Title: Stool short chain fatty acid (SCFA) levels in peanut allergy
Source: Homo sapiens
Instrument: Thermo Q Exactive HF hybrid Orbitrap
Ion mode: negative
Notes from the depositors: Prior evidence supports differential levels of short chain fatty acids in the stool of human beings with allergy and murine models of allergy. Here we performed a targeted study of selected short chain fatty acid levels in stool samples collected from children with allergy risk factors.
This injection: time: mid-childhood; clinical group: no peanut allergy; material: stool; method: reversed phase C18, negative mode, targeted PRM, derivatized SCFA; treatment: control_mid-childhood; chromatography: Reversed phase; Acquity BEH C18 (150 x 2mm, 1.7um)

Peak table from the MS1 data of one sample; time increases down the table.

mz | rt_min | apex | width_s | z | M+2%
329.1370 | 7.64 | 3.8e4 | 2 | - | -
178.0251 | 7.64 | 3.4e4 | 9 | - | -
321.1317 | 7.64 | 3.3e4 | 4 | - | -
344.1477 | 7.64 | 3.2e4 | 2 | - | -
263.1151 | 7.64 | 3.2e4 | 2 | - | -
195.9766 | 7.64 | 2.8e4 | 11 | - | -
282.0998 | 7.65 | 4.5e4 | 6 | - | -
343.1274 | 7.65 | 4.5e4 | 30 | - | -
217.1091 | 7.65 | 4.5e4 | 29 | - | -
367.1275 | 7.65 | 4.1e4 | 19 | - | -
196.0834 | 7.65 | 4.0e4 | 7 | - | -
276.1004 | 7.65 | 3.9e4 | 19 | - | -
249.0740 | 7.65 | 3.9e4 | 6 | - | -
300.1104 | 7.65 | 3.9e4 | 7 | - | -
281.1005 | 7.65 | 3.8e4 | 3 | - | -
159.0556 | 7.65 | 3.7e4 | 5 | - | -
334.1271 | 7.65 | 3.7e4 | 5 | - | -
318.1211 | 7.65 | 3.6e4 | 3 | - | -
199.0984 | 7.65 | 3.6e4 | 3 | - | -
284.1154 | 7.65 | 3.6e4 | 8 | - | -
329.1006 | 7.65 | 3.6e4 | 2 | - | -
154.0401 | 7.65 | 3.5e4 | 6 | - | -
211.0469 | 7.65 | 3.4e4 | 2 | - | -
333.1220 | 7.65 | 3.3e4 | 4 | - | -
182.0928 | 7.65 | 3.3e4 | 5 | - | -
310.1424 | 7.65 | 3.3e4 | 5 | - | -
212.9826 | 7.65 | 3.7e4 | 10 | - | -
291.0074 | 7.66 | 2.4e4 | 3 | - | -
214.8325 | 7.66 | 2.6e4 | 2 | - | -
202.0831 | 7.67 | 3.1e4 | 2 | - | -
191.0191 | 7.67 | 3.1e4 | 3 | - | -
186.0435 | 7.67 | 2.7e4 | 5 | - | -
239.9029 | 7.67 | 3.2e4 | 3 | - | -
236.0940 | 7.68 | 3.9e4 | 2 | - | -
210.0629 | 7.68 | 3.8e4 | 7 | - | -
299.1011 | 7.68 | 3.7e4 | 3 | - | -
341.1481 | 7.68 | 3.6e4 | 12 | - | -
366.1434 | 7.68 | 3.0e4 | 4 | - | -
260.9164 | 7.69 | 3.5e4 | 3 | - | -
171.0402 | 7.69 | 4.9e4 | 9 | - | -
156.0308 | 7.69 | 3.3e4 | 6 | - | -
357.1432 | 7.69 | 4.1e4 | 13 | - | -
300.1104 | 7.69 | 3.9e4 | 4 | - | -
230.0783 | 7.71 | 3.8e4 | 9 | - | -
348.1328 | 7.72 | 3.4e4 | 4 | - | -
320.1267 | 7.72 | 3.2e4 | 12 | - | -
227.0573 | 7.72 | 4.4e4 | 7 | - | -
279.1212 | 7.72 | 3.5e4 | 10 | - | -
209.0577 | 7.72 | 3.4e4 | 5 | - | -
184.0358 | 7.72 | 3.3e4 | 7 | - | -
225.0549 | 7.72 | 3.1e4 | 4 | - | -
231.0630 | 7.73 | 4.3e4 | 4 | - | -
215.0338 | 7.73 | 3.6e4 | 6 | - | -
365.1481 | 7.73 | 3.6e4 | 4 | - | -
178.9771 | 7.73 | 3.4e4 | 8 | - | -
334.1167 | 7.73 | 3.3e4 | 5 | - | -
324.1324 | 7.73 | 3.2e4 | 3 | - | -
240.0738 | 7.74 | 4.8e4 | 16 | - | -
279.0848 | 7.74 | 3.9e4 | 14 | - | -
255.0736 | 7.74 | 3.6e4 | 3 | - | -
282.1208 | 7.74 | 3.2e4 | 5 | - | -
180.0884 | 7.75 | 3.7e4 | 16 | - | -
349.1269 | 7.75 | 3.4e4 | 6 | - | -
197.0756 | 7.75 | 3.1e4 | 5 | - | -
302.1372 | 7.75 | 4.7e4 | 8 | - | -
199.0834 | 7.75 | 4.6e4 | 8 | - | -
343.1274 | 7.75 | 4.6e4 | 14 | - | -
276.0740 | 7.75 | 4.4e4 | 15 | - | -
281.0896 | 7.75 | 4.2e4 | 13 | - | -
221.0870 | 7.75 | 4.0e4 | 3 | - | -
177.0663 | 7.75 | 4.0e4 | 20 | - | -
381.1432 | 7.75 | 3.8e4 | 2 | - | -
281.0794 | 7.75 | 3.8e4 | 14 | - | -
196.0834 | 7.75 | 3.7e4 | 4 | - | -
282.0845 | 7.75 | 3.7e4 | 2 | - | -
363.1327 | 7.75 | 3.7e4 | 3 | - | -
318.1209 | 7.75 | 3.5e4 | 3 | - | -
175.0507 | 7.75 | 3.3e4 | 2 | - | -
170.0352 | 7.75 | 3.3e4 | 2 | - | -
333.1221 | 7.75 | 3.1e4 | 3 | - | -
263.1151 | 7.75 | 3.1e4 | 8 | - | -
170.0716 | 7.76 | 4.2e4 | 21 | - | -
266.0794 | 7.76 | 3.4e4 | 2 | - | -
187.0985 | 7.77 | 4.7e4 | 3 | - | -
321.1317 | 7.77 | 4.7e4 | 8 | - | -
249.0740 | 7.77 | 4.1e4 | 5 | - | -
282.0998 | 7.77 | 4.1e4 | 14 | - | -
198.0414 | 7.77 | 3.9e4 | 19 | - | -
300.1103 | 7.77 | 3.9e4 | 2 | - | -
174.0495 | 7.77 | 3.4e4 | 2 | - | -
275.9186 | 7.77 | 3.1e4 | 2 | - | -
343.1163 | 7.77 | 3.0e4 | 2 | - | -
227.0573 | 7.78 | 4.2e4 | 1 | - | -
173.9255 | 7.78 | 4.5e4 | 13 | - | -
194.9238 | 7.78 | 4.4e4 | 25 | - | -
281.1006 | 7.78 | 3.1e4 | 2 | - | -
260.9164 | 7.78 | 2.8e4 | 3 | - | -
273.0743 | 7.79 | 4.4e4 | 16 | - | -
182.0928 | 7.79 | 3.9e4 | 13 | - | -
189.0605 | 7.79 | 3.6e4 | 3 | - | -
320.1114 | 7.79 | 3.4e4 | 8 | - | -
345.1320 | 7.79 | 3.3e4 | 3 | - | -
277.0094 | 7.79 | 3.0e4 | 4 | - | -
218.0569 | 7.79 | 3.2e4 | 2 | - | -
311.1012 | 7.80 | 3.9e4 | 21 | - | -
266.0793 | 7.80 | 3.7e4 | 4 | - | -
163.0253 | 7.82 | 4.3e4 | 9 | - | -
305.1369 | 7.82 | 3.6e4 | 4 | - | -
263.1050 | 7.83 | 3.4e4 | 14 | - | -
348.1326 | 7.83 | 3.5e4 | 4 | - | -
298.1421 | 7.83 | 3.2e4 | 3 | - | -
303.0849 | 7.83 | 2.8e4 | 4 | - | -
249.0631 | 7.84 | 4.2e4 | 16 | - | -
321.1318 | 7.84 | 3.7e4 | 4 | - | -
363.1327 | 7.84 | 3.7e4 | 8 | - | -
212.9826 | 7.84 | 3.7e4 | 5 | - | -
329.1370 | 7.84 | 3.6e4 | 5 | - | -
196.0834 | 7.84 | 3.6e4 | 3 | - | -
193.0613 | 7.84 | 3.5e4 | 3 | - | -
271.1056 | 7.84 | 3.4e4 | 3 | - | -
344.1477 | 7.84 | 3.4e4 | 2 | - | -
279.0848 | 7.84 | 3.3e4 | 2 | - | -
197.0756 | 7.84 | 2.7e4 | 4 | - | -
230.0783 | 7.84 | 4.3e4 | 11 | - | -
311.1376 | 7.84 | 4.0e4 | 28 | - | -
300.1104 | 7.84 | 3.7e4 | 2 | - | -
366.1433 | 7.84 | 3.5e4 | 6 | - | -
258.0634 | 7.84 | 3.1e4 | 2 | - | -
174.0246 | 7.85 | 3.0e4 | 5 | - | -
178.9770 | 7.85 | 3.4e4 | 3 | - | -
205.9355 | 7.87 | 3.9e4 | 2 | - | -
205.9659 | 7.87 | 3.2e4 | 3 | - | -
236.9294 | 7.87 | 3.1e4 | 3 | - | -
341.1117 | 7.88 | 3.5e4 | 3 | - | -
191.0191 | 7.88 | 3.2e4 | 3 | - | -
167.0355 | 7.88 | 3.7e4 | 6 | - | -
249.0741 | 7.88 | 3.6e4 | 4 | - | -
202.0826 | 7.88 | 3.5e4 | 9 | - | -
199.0387 | 7.88 | 3.1e4 | 3 | - | -
332.1115 | 7.89 | 4.4e4 | 16 | - | -
263.1152 | 7.89 | 2.8e4 | 2 | - | -
277.0094 | 7.90 | 3.5e4 | 4 | - | -
174.0497 | 7.91 | 4.5e4 | 8 | - | -
199.0834 | 7.91 | 4.3e4 | 9 | - | -
218.0568 | 7.91 | 4.3e4 | 9 | - | -
341.1481 | 7.91 | 4.3e4 | 10 | - | -
281.0895 | 7.91 | 4.2e4 | 7 | - | -
236.0940 | 7.91 | 3.5e4 | 9 | - | -
213.0532 | 7.91 | 3.2e4 | 3 | - | -
272.1267 | 7.93 | 5.1e4 | 34 | - | -
310.1163 | 7.93 | 4.8e4 | 20 | - | -
233.0870 | 7.93 | 4.7e4 | 6 | - | -
266.1050 | 7.93 | 4.5e4 | 3 | - | -
266.0795 | 7.93 | 4.3e4 | 5 | - | -
156.0308 | 7.93 | 4.2e4 | 6 | - | -
348.1328 | 7.93 | 4.1e4 | 2 | - | -
293.1269 | 7.93 | 4.1e4 | 8 | - | -
249.0741 | 7.93 | 4.0e4 | 3 | - | -
175.0506 | 7.93 | 3.9e4 | 7 | - | -
321.1317 | 7.93 | 3.8e4 | 4 | - | -
345.1320 | 7.93 | 3.7e4 | 4 | - | -
381.1432 | 7.93 | 3.5e4 | 5 | - | -
349.1268 | 7.93 | 3.4e4 | 4 | - | -
200.0825 | 7.93 | 3.3e4 | 3 | - | -
323.1011 | 7.93 | 3.2e4 | 3 | - | -
279.0848 | 7.94 | 3.9e4 | 13 | - | -
255.0737 | 7.94 | 3.3e4 | 4 | - | -
166.9235 | 7.95 | 3.8e4 | 8 | - | -
202.0817 | 7.96 | 3.4e4 | 2 | - | -
302.1822 | 7.96 | 5.1e4 | 4 | - | -
277.0095 | 7.96 | 3.5e4 | 2 | - | -
196.0834 | 7.98 | 4.3e4 | 2 | - | -
279.1212 | 7.98 | 4.1e4 | 11 | - | -
366.1433 | 7.98 | 3.7e4 | 3 | - | -
240.0738 | 7.99 | 5.0e4 | 21 | - | -
175.0981 | 7.99 | 4.6e4 | 25 | - | -
345.1318 | 7.99 | 4.4e4 | 3 | - | -
185.0674 | 7.99 | 4.3e4 | 10 | - | -
189.0605 | 7.99 | 3.9e4 | 6 | - | -
281.0795 | 7.99 | 3.9e4 | 2 | - | -
156.0308 | 7.99 | 3.7e4 | 3 | - | -
178.0251 | 7.99 | 3.6e4 | 2 | - | -
360.1429 | 7.99 | 3.6e4 | 3 | - | -
352.1278 | 7.99 | 3.5e4 | 3 | - | -
324.1324 | 7.99 | 3.5e4 | 6 | - | -
221.0870 | 7.99 | 3.5e4 | 4 | - | -
320.1266 | 7.99 | 3.4e4 | 2 | - | -
372.1429 | 7.99 | 3.4e4 | 2 | - | -
381.1433 | 8.00 | 3.4e4 | 3 | - | -
258.0635 | 8.01 | 3.2e4 | 3 | - | -
163.0253 | 8.02 | 5.4e4 | 11 | - | -
173.9255 | 8.02 | 3.3e4 | 3 | - | -
251.0899 | 8.02 | 4.6e4 | 37 | - | -
201.1127 | 8.02 | 3.4e4 | 3 | - | -
263.1051 | 8.03 | 4.7e4 | 8 | - | -
202.0832 | 8.03 | 3.4e4 | 2 | - | -
159.0555 | 8.04 | 4.7e4 | 27 | - | -
282.1209 | 8.04 | 4.2e4 | 2 | - | -
255.0736 | 8.04 | 3.6e4 | 3 | - | -
209.0578 | 8.04 | 3.2e4 | 3 | - | -
